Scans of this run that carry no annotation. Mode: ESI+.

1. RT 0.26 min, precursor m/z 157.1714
84.0789 | 4 / 98.9764 | 4 / 106.9922 | 1 / 116.9858 | 1 / 124.0258 | 3 / 132.9599 | 1 / 133.9563 | 2 / 133.9810 | 3 / 134.9993 | 2 / 137.0583 | 1 / 140.1427 | 13 / 141.9585 | 2 / 142.9532 | 2 / 142.9898 | 4 / 150.9702 | 14 / 157.1722 | 100

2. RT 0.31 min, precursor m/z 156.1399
95.0868 | 7 / 98.9757 | 10 / 108.0788 | 6 / 111.9820 | 9 / 112.0283 | 10 / 116.9741 | 17 / 125.9958 | 6 / 127.1521 | 4 / 128.0145 | 5 / 129.9756 | 10 / 132.9573 | 5 / 133.9603 | 10 / 139.1107 | 8 / 139.9578 | 6 / 140.0175 | 9 / 140.1408 | 12 / 141.9917 | 11 / 142.9845 | 8 / 148.0331 | 7 / 150.9698 | 54 / 153.0123 | 6 / 156.1402 | 100

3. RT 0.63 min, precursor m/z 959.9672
252.9374 | 11 / 279.8516 | 6 / 344.1868 | 9 / 354.1973 | 9 / 391.1092 | 9 / 424.2516 | 9 / 474.7750 | 7 / 477.2465 | 12 / 495.1509 | 12 / 504.1013 | 7 / 509.1437 | 11 / 528.8755 | 9 / 576.1350 | 6 / 627.8637 | 10 / 638.3616 | 11 / 639.6057 | 7 / 645.3102 | 10 / 647.8255 | 11 / 664.4794 | 10 / 677.5024 | 12 / 690.1944 | 9 / 736.8215 | 9 / 746.6962 | 12 / 768.1781 | 12 / 825.0051 | 9 / 836.7936 | 9 / 954.2006 | 5 / 954.6639 | 6 / 955.8351 | 11 / 958.0186 | 7 / 959.9669 | 100

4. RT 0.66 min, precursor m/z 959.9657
115.0374 | 10 / 135.0055 | 9 / 246.9305 | 10 / 339.2273 | 7 / 357.2290 | 9 / 401.8200 | 13 / 435.1703 | 7 / 447.1028 | 11 / 549.0882 | 8 / 571.9503 | 6 / 584.7004 | 9 / 588.7625 | 8 / 614.1307 | 5 / 635.4841 | 14 / 679.5025 | 8 / 679.7967 | 6 / 701.7456 | 8 / 713.9598 | 15 / 761.6418 | 5 / 767.0628 | 6 / 807.9978 | 9 / 862.1826 | 9 / 872.7433 | 11 / 909.9254 | 9 / 939.8714 | 7 / 941.9590 | 7 / 957.8651 | 9 / 958.0172 | 9 / 959.9598 | 100

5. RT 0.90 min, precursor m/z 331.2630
83.0874 | 12 / 91.0748 | 10 / 97.0649 | 8 / 117.0290 | 11 / 119.0898 | 8 / 134.1444 | 8 / 137.1410 | 8 / 139.1501 | 7 / 149.0612 | 17 / 174.0129 | 7 / 176.0534 | 9 / 191.1506 | 7 / 194.9980 | 8 / 203.1801 | 9 / 205.1906 | 7 / 208.2514 | 6 / 229.1473 | 8 / 238.2243 | 9 / 239.2354 | 9 / 248.2442 | 9 / 263.2331 | 8 / 264.9631 | 4 / 268.1715 | 12 / 273.0141 | 7 / 288.2468 | 9 / 301.1725 | 8 / 307.9179 | 7 / 311.2503 | 7 / 313.1809 | 6 / 313.2845 | 10 / 313.3100 | 7 / 331.2668 | 100

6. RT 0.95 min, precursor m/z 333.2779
156.0356 | 10 / 162.1339 | 5 / 163.1139 | 8 / 171.1176 | 6 / 194.9974 | 7 / 208.2093 | 5 / 209.0548 | 5 / 217.0742 | 6 / 221.2278 | 7 / 232.0181 | 7 / 239.2399 | 15 / 241.0665 | 5 / 242.0446 | 3 / 276.1427 | 14 / 289.2527 | 5 / 304.1912 | 6 / 304.2951 | 5 / 305.1695 | 6 / 313.3176 | 6 / 322.8398 | 4 / 331.2614 | 47 / 333.2804 | 100

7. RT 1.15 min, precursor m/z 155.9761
75.0464 | 63 / 111.9840 | 100 / 116.9894 | 35 / 129.9967 | 40 / 132.9518 | 40 / 134.0438 | 44 / 135.0125 | 33 / 142.9349 | 51 / 142.9570 | 56 / 148.0312 | 37 / 150.9450 | 54 / 150.9668 | 53 / 155.9736 | 51

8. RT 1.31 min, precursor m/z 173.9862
111.9870 | 9 / 121.0047 | 11 / 124.9930 | 5 / 129.0647 | 15 / 129.9933 | 7 / 131.9114 | 22 / 132.9607 | 19 / 142.9567 | 8 / 146.0317 | 10 / 149.9408 | 8 / 149.9648 | 10 / 150.9536 | 7 / 155.9758 | 47 / 158.0115 | 11 / 164.0076 | 10 / 167.9800 | 13 / 173.9848 | 100

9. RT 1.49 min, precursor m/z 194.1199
91.0535 | 5 / 130.9659 | 5 / 132.9591 | 6 / 135.0465 | 39 / 135.0659 | 7 / 139.0028 | 6 / 148.9893 | 17 / 164.9856 | 23 / 167.0977 | 5 / 170.9728 | 11 / 171.9915 | 12 / 174.9935 | 4 / 181.1199 | 7 / 194.1192 | 100

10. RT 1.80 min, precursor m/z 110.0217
81.0308 | 32 / 86.0076 | 31 / 87.0036 | 33 / 96.0060 | 35 / 98.0099 | 32 / 99.0081 | 100 / 99.9503 | 35 / 100.0144 | 57 / 100.0358 | 28 / 106.0275 | 59

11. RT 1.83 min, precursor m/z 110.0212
87.0030 | 82 / 96.0099 | 100 / 99.0207 | 63 / 105.0156 | 28 / 108.0225 | 30

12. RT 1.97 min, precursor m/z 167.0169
84.9603 | 100 / 93.0747 | 12 / 96.9954 | 13 / 103.9534 | 10 / 112.0241 | 16 / 120.0821 | 5 / 120.9893 | 14 / 124.0150 | 12 / 124.0880 | 7 / 125.0718 | 12 / 125.9858 | 64 / 126.9715 | 10 / 139.0144 | 9 / 141.8170 | 17 / 143.0244 | 13 / 143.9978 | 67 / 145.0032 | 8 / 149.0008 | 9 / 150.0340 | 9 / 151.0889 | 17 / 155.0691 | 27 / 162.0104 | 45

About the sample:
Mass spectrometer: maXis
Run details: run type: blank
Study: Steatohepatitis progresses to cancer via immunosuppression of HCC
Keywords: HCC, NAFLD, NASH
